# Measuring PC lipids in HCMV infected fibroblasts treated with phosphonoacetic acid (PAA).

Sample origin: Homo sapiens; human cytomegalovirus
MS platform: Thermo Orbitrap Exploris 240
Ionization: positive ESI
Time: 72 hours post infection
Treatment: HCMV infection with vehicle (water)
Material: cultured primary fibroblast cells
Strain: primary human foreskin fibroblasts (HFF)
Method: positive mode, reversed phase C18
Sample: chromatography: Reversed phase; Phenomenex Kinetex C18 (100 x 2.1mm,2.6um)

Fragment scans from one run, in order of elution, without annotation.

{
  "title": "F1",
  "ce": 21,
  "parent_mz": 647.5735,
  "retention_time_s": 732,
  "ms2": {"109.1010": 1, "279.2293": 8, "369.3514": 2, "647.5732": 100}
}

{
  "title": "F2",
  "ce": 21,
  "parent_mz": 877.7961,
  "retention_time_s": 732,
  "ms2": {"102.1281": 3, "170.8536": 3, "172.8561": 2, "175.2156": 2, "246.7523": 2, "577.5198": 30, "578.4626": 4, "578.5214": 57, "603.5328": 8, "604.5371": 22, "877.8022": 100}
}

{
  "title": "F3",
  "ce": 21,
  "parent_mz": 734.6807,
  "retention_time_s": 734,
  "ms2": {"84.9894": 39, "88.1122": 43, "117.9465": 30, "184.0733": 100, "194.7657": 32, "206.8227": 37, "306.7630": 38, "734.6797": 78}
}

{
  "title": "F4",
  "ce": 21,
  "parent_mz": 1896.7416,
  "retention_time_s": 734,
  "ms2": {"279.2291": 15, "647.5732": 100, "648.5768": 51, "649.5796": 3, "1272.1575": 45, "1273.1615": 78, "1274.1616": 7}
}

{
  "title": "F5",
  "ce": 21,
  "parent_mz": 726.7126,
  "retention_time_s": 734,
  "ms2": {"102.1277": 100, "189.9751": 6, "446.8161": 6}
}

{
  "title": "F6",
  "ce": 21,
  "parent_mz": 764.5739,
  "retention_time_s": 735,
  "ms2": {"102.1276": 100, "764.5736": 37}
}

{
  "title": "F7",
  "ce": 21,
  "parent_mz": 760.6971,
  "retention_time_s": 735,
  "ms2": {"80.9479": 6, "149.0453": 7, "184.0733": 100, "239.0956": 7, "281.0512": 7, "299.0616": 21, "300.0627": 7, "301.0583": 8, "352.8971": 6, "355.0711": 10, "361.0291": 8, "386.1368": 6, "431.0865": 8, "760.6964": 49}
}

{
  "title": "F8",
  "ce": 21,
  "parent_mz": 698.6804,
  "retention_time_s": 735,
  "ms2": {"74.0964": 100, "105.0244": 24, "149.0451": 34, "221.0844": 69, "239.0953": 39, "288.2384": 22, "295.1035": 45, "329.2459": 29, "330.2487": 40, "341.7050": 24, "354.7663": 25, "369.1221": 38, "372.7700": 25, "451.2952": 23}
}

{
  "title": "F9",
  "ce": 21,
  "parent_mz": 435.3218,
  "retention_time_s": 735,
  "ms2": {"53.0686": 23, "73.0458": 23, "106.9918": 29, "115.0739": 26, "297.7566": 25, "389.6850": 26, "435.3246": 100}
}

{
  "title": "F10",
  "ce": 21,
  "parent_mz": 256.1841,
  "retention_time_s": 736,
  "ms2": {"88.0757": 1, "125.1073": 1, "194.0092": 6, "256.1840": 100}
}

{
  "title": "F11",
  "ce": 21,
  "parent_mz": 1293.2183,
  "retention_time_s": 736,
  "ms2": {"135.1170": 3, "147.1169": 4, "161.1327": 3, "369.3514": 100, "370.3557": 4, "642.6168": 2, "668.6337": 16}
}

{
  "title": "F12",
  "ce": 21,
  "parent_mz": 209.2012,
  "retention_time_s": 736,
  "ms2": {"149.0233": 5, "167.0338": 1, "209.2010": 100}
}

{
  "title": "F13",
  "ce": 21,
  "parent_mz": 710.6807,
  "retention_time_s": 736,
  "ms2": {"102.1278": 31, "134.0528": 19, "205.1037": 21, "207.7865": 19, "267.0119": 22, "292.0273": 21, "337.1242": 20, "340.9407": 19, "459.1495": 19, "546.8666": 20, "710.6808": 100}
}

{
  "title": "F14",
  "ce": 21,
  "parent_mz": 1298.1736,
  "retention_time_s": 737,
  "ms2": {"305.2451": 11, "647.5743": 6, "648.5770": 5, "673.5892": 92, "674.5925": 100, "675.5961": 3}
}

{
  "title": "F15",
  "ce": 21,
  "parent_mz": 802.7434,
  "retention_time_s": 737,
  "ms2": {"102.1277": 46, "235.2315": 4, "259.2680": 5, "280.1742": 4, "314.2321": 4, "316.7241": 4, "321.8452": 4, "336.8608": 4, "342.6731": 4, "369.2999": 4, "413.2659": 100, "666.6747": 4, "774.9104": 4, "802.7345": 5}
}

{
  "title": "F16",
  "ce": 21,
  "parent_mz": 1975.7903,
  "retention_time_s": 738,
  "ms2": {"305.2451": 10, "306.2486": 2, "673.5889": 100, "674.5925": 51, "675.5979": 3, "1324.1910": 12, "1325.1934": 27, "1326.1909": 3}
}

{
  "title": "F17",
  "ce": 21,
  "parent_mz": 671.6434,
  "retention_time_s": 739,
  "ms2": {"86.0210": 21, "91.0380": 21, "114.1190": 18, "202.0888": 40, "214.1455": 23, "369.3513": 42, "370.3544": 100, "371.3582": 94, "372.3610": 53, "391.1079": 21, "391.1395": 23, "445.9158": 20}
}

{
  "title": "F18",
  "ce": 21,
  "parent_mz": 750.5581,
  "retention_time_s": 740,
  "ms2": {"88.1121": 100, "750.5582": 53}
}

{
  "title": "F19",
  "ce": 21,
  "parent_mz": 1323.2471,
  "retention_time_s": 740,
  "ms2": {"305.2450": 8, "369.3517": 5, "370.3551": 5, "371.3584": 3, "673.5888": 100}
}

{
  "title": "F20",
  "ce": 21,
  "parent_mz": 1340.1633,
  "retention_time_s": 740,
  "ms2": {"360.2870": 6, "520.5032": 6, "689.5621": 100, "690.5670": 93}
}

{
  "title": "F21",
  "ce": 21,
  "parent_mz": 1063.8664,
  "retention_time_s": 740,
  "ms2": {"301.1418": 3, "413.2660": 100, "414.2700": 4}
}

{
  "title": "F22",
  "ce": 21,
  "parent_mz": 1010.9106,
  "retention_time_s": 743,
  "ms2": {"232.8904": 3, "329.0705": 4, "828.2816": 4, "1010.9114": 100}
}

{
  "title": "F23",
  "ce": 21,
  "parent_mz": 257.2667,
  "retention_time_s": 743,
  "ms2": {"175.1490": 1, "195.0129": 2, "196.0047": 2, "203.0851": 4, "229.0333": 1, "257.2668": 100}
}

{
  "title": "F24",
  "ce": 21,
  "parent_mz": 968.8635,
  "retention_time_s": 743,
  "ms2": {"271.2000": 2, "311.2192": 3, "485.2183": 2, "824.7443": 3, "968.8634": 100}
}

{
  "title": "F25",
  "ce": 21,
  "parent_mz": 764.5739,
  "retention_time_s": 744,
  "ms2": {"88.1120": 4, "102.1276": 100, "764.5739": 36}
}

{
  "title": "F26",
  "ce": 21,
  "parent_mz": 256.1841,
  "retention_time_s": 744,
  "ms2": {"88.0757": 1, "125.1073": 1, "194.0093": 5, "256.1840": 100}
}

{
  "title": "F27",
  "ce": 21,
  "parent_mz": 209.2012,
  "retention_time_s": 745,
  "ms2": {"149.0234": 4, "167.0340": 1, "209.2011": 100}
}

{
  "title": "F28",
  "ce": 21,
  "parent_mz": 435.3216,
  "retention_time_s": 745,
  "ms2": {"64.9775": 43, "73.9270": 40, "166.9250": 41, "192.0677": 43, "213.2352": 37, "213.9265": 41, "292.2069": 47, "361.6508": 46, "435.3248": 100}
}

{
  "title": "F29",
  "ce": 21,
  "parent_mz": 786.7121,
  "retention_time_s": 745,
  "ms2": {"153.9758": 12, "180.9398": 12, "184.0736": 100, "222.1719": 12, "264.1800": 11, "317.7968": 11, "361.0388": 12, "560.2089": 12, "786.7101": 47}
}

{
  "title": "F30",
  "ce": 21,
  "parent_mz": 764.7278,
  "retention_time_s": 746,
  "ms2": {"88.1121": 8, "102.1277": 100}
}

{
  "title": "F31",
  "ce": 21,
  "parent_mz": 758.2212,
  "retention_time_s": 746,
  "ms2": {"80.9478": 4, "149.0448": 6, "184.0737": 7, "221.0847": 9, "239.0949": 8, "281.0511": 17, "299.0625": 23, "341.0176": 9, "355.0695": 14, "359.0288": 15, "415.0365": 15, "429.0884": 12, "503.1065": 13, "758.2217": 100}
}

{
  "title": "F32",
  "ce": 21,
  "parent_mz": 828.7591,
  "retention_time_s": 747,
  "ms2": {"102.1277": 100, "144.8330": 11, "219.0338": 12, "315.3448": 15, "445.1586": 13}
}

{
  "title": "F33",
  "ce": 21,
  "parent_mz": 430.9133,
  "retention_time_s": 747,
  "ms2": {"60.0809": 7, "64.9775": 7, "158.9640": 100, "209.2560": 3, "311.2961": 4, "387.9233": 3, "430.9149": 13}
}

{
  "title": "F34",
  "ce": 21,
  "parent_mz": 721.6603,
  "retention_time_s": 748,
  "ms2": {"85.1128": 28, "225.9453": 27, "371.0066": 25, "440.7034": 29, "477.4584": 27, "477.6516": 26, "551.3282": 68, "607.3904": 98, "663.4541": 100}
}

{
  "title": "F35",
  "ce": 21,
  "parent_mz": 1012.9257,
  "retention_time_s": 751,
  "ms2": {"323.7470": 7, "707.7992": 7, "719.9905": 7, "1012.9249": 100}
}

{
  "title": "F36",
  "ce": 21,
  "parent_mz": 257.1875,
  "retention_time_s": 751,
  "ms2": {"67.9553": 1, "74.9431": 1, "123.9636": 1, "125.8994": 1, "195.0127": 3, "196.0060": 2, "257.1877": 100}
}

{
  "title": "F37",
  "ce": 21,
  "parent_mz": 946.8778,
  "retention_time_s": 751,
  "ms2": {"100.9815": 7, "102.1283": 9, "136.8673": 7, "158.9218": 8, "240.1365": 7, "270.0003": 6, "305.6725": 8, "402.9124": 7, "411.1604": 9, "796.5077": 8, "946.8868": 100}
}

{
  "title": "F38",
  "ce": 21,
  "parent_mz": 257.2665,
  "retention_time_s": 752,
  "ms2": {"50.9445": 1, "123.0923": 1, "195.0125": 2, "196.0050": 1, "224.1646": 1, "241.8792": 1, "257.2668": 100}
}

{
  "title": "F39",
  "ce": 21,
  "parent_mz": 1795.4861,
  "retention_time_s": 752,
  "ms2": {"221.0846": 100, "225.0428": 78, "239.0948": 57, "281.0510": 36, "295.1043": 20, "299.0614": 58, "341.0175": 28, "355.0699": 74, "356.0701": 22, "359.0299": 34, "429.0888": 34, "1235.7637": 20, "1289.4252": 21, "1795.4806": 30}
}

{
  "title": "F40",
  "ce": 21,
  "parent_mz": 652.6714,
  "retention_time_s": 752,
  "ms2": {"88.1121": 100, "245.8606": 5, "280.0980": 4, "369.7314": 5, "370.1889": 5, "387.1023": 5, "436.0511": 5, "449.4212": 5, "552.1384": 5, "565.5641": 10, "585.8668": 6, "652.6737": 37}
}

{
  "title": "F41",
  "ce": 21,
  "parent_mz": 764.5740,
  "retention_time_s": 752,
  "ms2": {"102.1276": 100, "764.5732": 36}
}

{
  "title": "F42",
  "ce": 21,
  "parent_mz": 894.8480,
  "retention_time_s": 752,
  "ms2": {"128.9564": 1, "309.1401": 2, "317.1688": 1, "318.7680": 1, "894.8485": 100}
}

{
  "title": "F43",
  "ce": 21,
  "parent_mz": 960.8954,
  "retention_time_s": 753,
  "ms2": {"102.1278": 47, "202.1228": 10, "205.8787": 11, "210.0216": 11, "212.8639": 9, "470.3668": 9, "552.5457": 10, "923.1027": 11, "960.9014": 100}
}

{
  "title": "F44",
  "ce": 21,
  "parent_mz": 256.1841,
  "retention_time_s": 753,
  "ms2": {"88.0757": 1, "125.1073": 1, "194.0092": 5, "256.1840": 100}
}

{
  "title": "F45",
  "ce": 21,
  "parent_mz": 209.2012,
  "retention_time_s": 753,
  "ms2": {"149.0233": 4, "167.0339": 1, "209.2010": 100}
}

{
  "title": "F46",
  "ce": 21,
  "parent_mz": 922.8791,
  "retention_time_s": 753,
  "ms2": {"278.8198": 3, "304.9133": 3, "402.1922": 3, "476.9203": 3, "537.1835": 3, "697.2332": 3, "922.8808": 100}
}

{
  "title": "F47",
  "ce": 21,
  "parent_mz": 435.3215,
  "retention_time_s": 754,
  "ms2": {"98.9842": 34, "175.2200": 32, "188.9073": 34, "228.1184": 38, "426.8436": 40, "435.3257": 100}
}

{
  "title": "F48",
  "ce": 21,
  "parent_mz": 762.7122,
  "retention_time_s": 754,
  "ms2": {"88.1122": 14, "102.1277": 20, "158.9639": 12, "184.0733": 27, "207.1567": 11, "567.8100": 12, "577.5187": 19, "624.8683": 15, "762.7123": 100}
}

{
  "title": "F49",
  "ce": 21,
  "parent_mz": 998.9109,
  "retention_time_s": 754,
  "ms2": {"247.1191": 8, "259.0733": 8, "489.9967": 10, "645.1384": 9, "653.4598": 10, "684.8484": 10, "703.4324": 9, "823.8901": 8, "998.9062": 100}
}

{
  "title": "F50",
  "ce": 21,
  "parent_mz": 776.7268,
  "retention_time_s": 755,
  "ms2": {"139.1469": 36, "196.0897": 36, "219.9123": 33, "256.8281": 34, "306.6761": 34, "390.9815": 37, "403.7999": 37, "446.8847": 44, "776.7306": 100}
}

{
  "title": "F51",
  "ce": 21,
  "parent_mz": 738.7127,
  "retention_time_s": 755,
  "ms2": {"163.9233": 88, "345.7904": 100, "386.2982": 83, "486.0802": 93, "486.2242": 94, "501.8608": 89, "523.3300": 91}
}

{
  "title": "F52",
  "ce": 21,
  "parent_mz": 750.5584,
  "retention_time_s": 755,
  "ms2": {"88.1120": 100, "750.5580": 64}
}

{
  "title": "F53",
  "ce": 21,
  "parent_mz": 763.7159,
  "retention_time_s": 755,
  "ms2": {"102.1277": 100, "763.7155": 5}
}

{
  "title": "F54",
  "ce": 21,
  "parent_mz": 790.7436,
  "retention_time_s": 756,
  "ms2": {"85.0201": 3, "88.1120": 100, "317.7697": 4, "366.7176": 4, "371.2653": 4, "605.5506": 35, "606.5532": 5, "634.4290": 4, "790.7396": 6}
}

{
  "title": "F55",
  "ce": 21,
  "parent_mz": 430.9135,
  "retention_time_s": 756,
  "ms2": {"57.0423": 4, "60.0809": 9, "64.9774": 13, "98.9841": 4, "102.9424": 4, "123.1309": 3, "158.9639": 100, "202.8535": 3, "430.9133": 22}
}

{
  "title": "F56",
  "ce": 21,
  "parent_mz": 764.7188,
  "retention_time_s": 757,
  "ms2": {"102.1276": 100}
}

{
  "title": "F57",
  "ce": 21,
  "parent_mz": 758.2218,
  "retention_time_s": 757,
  "ms2": {"149.0449": 9, "184.0735": 11, "221.0838": 7, "225.0436": 6, "239.0952": 5, "281.0506": 19, "299.0619": 30, "341.0182": 10, "355.0705": 17, "359.0291": 16, "415.0370": 16, "429.0893": 15, "503.1089": 13, "758.2215": 100}
}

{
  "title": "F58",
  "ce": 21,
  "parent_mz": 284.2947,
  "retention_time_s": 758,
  "ms2": {"284.0562": 1, "284.2946": 100}
}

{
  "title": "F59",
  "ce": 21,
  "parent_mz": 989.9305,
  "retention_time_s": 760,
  "ms2": {"103.1309": 16, "245.9892": 2, "246.1002": 2, "369.8211": 3, "417.7636": 2, "493.1964": 2, "644.0484": 2, "645.2784": 2, "925.8169": 2, "989.9297": 100}
}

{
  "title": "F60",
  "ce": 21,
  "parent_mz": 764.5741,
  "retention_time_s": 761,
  "ms2": {"102.1276": 100, "764.5738": 37}
}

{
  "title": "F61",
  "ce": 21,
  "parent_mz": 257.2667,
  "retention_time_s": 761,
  "ms2": {"73.9032": 1, "195.0126": 2, "196.0049": 1, "245.8620": 1, "257.2668": 100}
}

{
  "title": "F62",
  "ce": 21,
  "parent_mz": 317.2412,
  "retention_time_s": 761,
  "ms2": {"77.9371": 10, "78.0355": 9, "102.1277": 100, "148.0858": 9, "176.8924": 11}
}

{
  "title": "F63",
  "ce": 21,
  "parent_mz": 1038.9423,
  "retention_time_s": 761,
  "ms2": {"335.2090": 8, "660.4042": 8, "703.8350": 10, "1038.9415": 100}
}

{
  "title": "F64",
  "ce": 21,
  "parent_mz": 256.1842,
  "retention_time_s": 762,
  "ms2": {"125.1072": 1, "194.0092": 6, "256.1839": 100}
}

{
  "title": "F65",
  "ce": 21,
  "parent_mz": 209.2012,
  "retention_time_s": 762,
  "ms2": {"149.0232": 4, "167.0338": 1, "209.2010": 100}
}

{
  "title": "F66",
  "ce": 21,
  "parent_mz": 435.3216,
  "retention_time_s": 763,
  "ms2": {"55.4150": 28, "58.2397": 27, "63.6740": 24, "75.9723": 25, "110.2081": 25, "111.7027": 29, "132.6549": 27, "178.8727": 27, "435.3268": 100}
}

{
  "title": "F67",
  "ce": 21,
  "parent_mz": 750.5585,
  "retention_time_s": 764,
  "ms2": {"88.1120": 100, "750.5583": 57}
}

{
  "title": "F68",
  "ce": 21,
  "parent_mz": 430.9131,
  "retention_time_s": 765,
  "ms2": {"60.0808": 9, "64.9774": 15, "69.0796": 4, "83.1052": 3, "158.9640": 100, "260.1338": 3, "329.0088": 3, "430.9135": 20}
}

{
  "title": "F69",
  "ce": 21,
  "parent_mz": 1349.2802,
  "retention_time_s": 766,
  "ms2": {"222.1997": 8, "259.8319": 8, "303.9545": 8, "369.3519": 100, "370.3549": 49, "696.6623": 17, "697.6703": 13}
}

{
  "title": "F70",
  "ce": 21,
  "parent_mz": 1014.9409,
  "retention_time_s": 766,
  "ms2": {"112.9334": 5, "196.0462": 4, "247.7251": 4, "249.0271": 4, "249.0452": 5, "449.3402": 4, "630.5926": 4, "639.1755": 4, "721.8345": 5, "745.8106": 4, "950.4153": 4, "1014.9421": 100}
}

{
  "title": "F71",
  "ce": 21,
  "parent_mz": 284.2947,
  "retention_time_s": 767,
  "ms2": {"284.0558": 1, "284.2946": 100}
}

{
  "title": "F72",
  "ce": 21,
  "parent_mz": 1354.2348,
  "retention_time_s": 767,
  "ms2": {"249.8593": 5, "273.8010": 4, "333.2776": 6, "500.4540": 5, "536.1982": 5, "701.5442": 8, "701.6200": 100, "702.6270": 10, "1169.9998": 5, "1354.2306": 7}
}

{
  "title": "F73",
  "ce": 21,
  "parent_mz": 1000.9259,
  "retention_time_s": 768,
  "ms2": {"122.1176": 8, "161.9215": 7, "171.0142": 8, "195.9066": 7, "368.1490": 7, "1000.9268": 100}
}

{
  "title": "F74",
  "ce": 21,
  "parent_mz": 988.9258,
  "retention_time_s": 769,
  "ms2": {"102.9491": 8, "230.8803": 8, "247.2757": 7, "278.1727": 9, "304.1479": 7, "357.8398": 8, "988.9288": 100}
}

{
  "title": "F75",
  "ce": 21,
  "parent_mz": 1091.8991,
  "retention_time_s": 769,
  "ms2": {"301.0204": 5, "333.2476": 5, "355.0685": 4, "413.2662": 100, "513.2287": 5, "649.0526": 4, "733.8652": 4, "766.3257": 4}
}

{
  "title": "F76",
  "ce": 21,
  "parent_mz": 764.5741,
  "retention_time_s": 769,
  "ms2": {"102.1276": 100, "764.5737": 35}
}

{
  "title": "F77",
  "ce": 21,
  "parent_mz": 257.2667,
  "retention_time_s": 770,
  "ms2": {"55.0445": 1, "57.9697": 1, "85.9851": 1, "142.1124": 1, "195.0125": 2, "222.8967": 1, "257.2668": 100}
}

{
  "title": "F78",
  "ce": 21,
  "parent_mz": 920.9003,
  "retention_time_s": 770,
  "ms2": {"97.9198": 8, "102.1276": 100, "173.1375": 8, "207.9971": 8, "209.8625": 8, "265.8069": 8, "270.2804": 8, "364.0691": 10, "437.2659": 7, "620.5695": 8, "744.1957": 9}
}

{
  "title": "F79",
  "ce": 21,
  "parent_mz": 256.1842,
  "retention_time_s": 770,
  "ms2": {"88.0759": 1, "125.1075": 1, "194.0093": 5, "256.1841": 100}
}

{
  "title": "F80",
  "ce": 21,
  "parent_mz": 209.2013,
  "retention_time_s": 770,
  "ms2": {"149.0233": 4, "167.0338": 1, "209.2010": 100}
}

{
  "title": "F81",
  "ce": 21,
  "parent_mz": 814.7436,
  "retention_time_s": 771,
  "ms2": {"87.8703": 22, "140.1467": 19, "159.0415": 23, "182.8000": 22, "184.0735": 77, "187.9932": 22, "640.0248": 20, "708.4398": 22, "814.7416": 100}
}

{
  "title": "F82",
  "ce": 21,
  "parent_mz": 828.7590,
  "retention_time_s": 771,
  "ms2": {"104.1164": 79, "110.8636": 74, "139.8268": 83, "190.1293": 82, "191.9743": 78, "221.0184": 85, "316.0425": 77, "324.0744": 77, "370.0654": 78, "454.1064": 67, "828.7589": 100}
}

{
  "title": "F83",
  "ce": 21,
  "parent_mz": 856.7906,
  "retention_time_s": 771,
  "ms2": {"102.1277": 100, "185.9628": 5, "203.0853": 21, "226.2772": 4, "233.7963": 4, "405.6527": 5, "428.7357": 4, "445.5038": 4, "490.8739": 4, "528.8354": 5, "549.7105": 6, "671.0143": 4, "856.7922": 7}
}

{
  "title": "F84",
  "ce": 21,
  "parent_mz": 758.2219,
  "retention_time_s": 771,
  "ms2": {"149.0447": 10, "184.0731": 7, "221.0850": 5, "225.0431": 4, "239.0960": 5, "281.0512": 11, "299.0617": 29, "341.0179": 9, "355.0700": 12, "359.0276": 15, "415.0351": 13, "429.0886": 18, "503.1077": 13, "758.2213": 100}
}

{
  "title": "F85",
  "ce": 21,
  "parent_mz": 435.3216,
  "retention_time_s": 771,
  "ms2": {"52.6831": 28, "53.2126": 26, "55.4930": 27, "67.2442": 26, "76.2590": 27, "115.2726": 32, "145.2359": 29, "146.2795": 28, "261.9795": 31, "299.6871": 33, "435.3257": 100}
}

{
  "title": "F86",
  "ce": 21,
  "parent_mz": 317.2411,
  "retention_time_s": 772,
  "ms2": {"65.0197": 12, "66.0919": 10, "102.1277": 100, "256.8011": 12}
}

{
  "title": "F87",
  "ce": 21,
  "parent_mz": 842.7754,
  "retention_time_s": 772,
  "ms2": {"348.4276": 86, "477.5084": 87, "518.5493": 78, "543.7150": 78, "553.1708": 79, "617.2095": 91, "626.0798": 100}
}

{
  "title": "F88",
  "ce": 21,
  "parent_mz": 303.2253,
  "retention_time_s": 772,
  "ms2": {"88.1119": 14, "102.1277": 100, "283.9851": 11}
}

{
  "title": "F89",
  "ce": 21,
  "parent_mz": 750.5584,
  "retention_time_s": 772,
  "ms2": {"88.1120": 100, "750.5582": 59}
}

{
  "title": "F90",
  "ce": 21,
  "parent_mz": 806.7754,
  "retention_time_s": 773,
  "ms2": {"102.1276": 100, "213.0714": 5, "234.8591": 5, "303.7788": 5, "414.2696": 6, "487.5490": 5}
}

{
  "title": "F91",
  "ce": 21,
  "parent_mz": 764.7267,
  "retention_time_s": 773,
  "ms2": {"102.1277": 100}
}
